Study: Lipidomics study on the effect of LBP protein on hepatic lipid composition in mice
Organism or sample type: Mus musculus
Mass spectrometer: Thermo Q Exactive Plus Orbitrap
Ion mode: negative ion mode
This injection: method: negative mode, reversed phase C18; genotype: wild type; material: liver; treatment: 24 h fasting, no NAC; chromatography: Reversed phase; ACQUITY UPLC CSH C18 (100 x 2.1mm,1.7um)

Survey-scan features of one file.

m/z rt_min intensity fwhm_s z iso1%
857.5190 9.33 1.8e5 11 1 62
824.5471 9.33 1.7e5 13 - -
848.5454 9.33 1.4e5 16 - -
755.5414 9.33 1.2e5 11 - -
883.5354 9.33 1.1e5 5 - -
328.2362 9.33 1.0e5 5 - -
832.5115 9.35 1.1e6 8 1 62
837.5465 9.35 4.5e5 16 - -
208.0644 9.35 3.7e5 6 - -
830.4981 9.35 2.0e5 6 1 48
930.6244 9.35 1.7e5 5 - -
871.5525 9.35 1.6e5 9 - -
294.1790 9.35 1.4e5 14 - -
480.3100 9.35 1.3e5 11 - -
524.2783 9.35 1.2e5 5 - -
221.1543 9.35 8.8e4 12 - -
864.4491 9.38 3.1e5 7 - -
834.5748 9.38 1.3e5 6 - -
582.5113 9.38 1.3e5 9 - -
229.0252 9.38 1.0e5 13 - -
452.2784 9.38 8.3e4 9 - -
798.5454 9.40 4.1e5 7 - -
204.1442 9.40 2.5e5 5 - -
1598.1170 9.42 8.3e5 7 1 97
864.6133 9.42 3.8e5 10 - -
702.5444 9.42 2.0e5 13 - -
219.9056 9.44 7.8e5 7 - -
868.5626 9.44 4.8e5 8 1 47
1574.1200 9.44 4.5e5 8 1 99
1688.1798 9.44 3.6e5 4 - -
206.9723 9.44 1.7e5 9 - -
1662.1696 9.44 1.7e5 5 - -
1636.1563 9.44 1.6e5 11 1 129
1008.5549 9.44 1.5e5 5 - -
213.6488 9.44 1.3e5 5 - -
257.9390 9.46 1.1e5 24 - -
878.6731 9.49 8.4e5 11 - -
216.0067 9.49 1.3e5 13 - -
309.2069 9.49 1.1e5 21 - -
788.5816 9.51 8.2e5 9 1 49
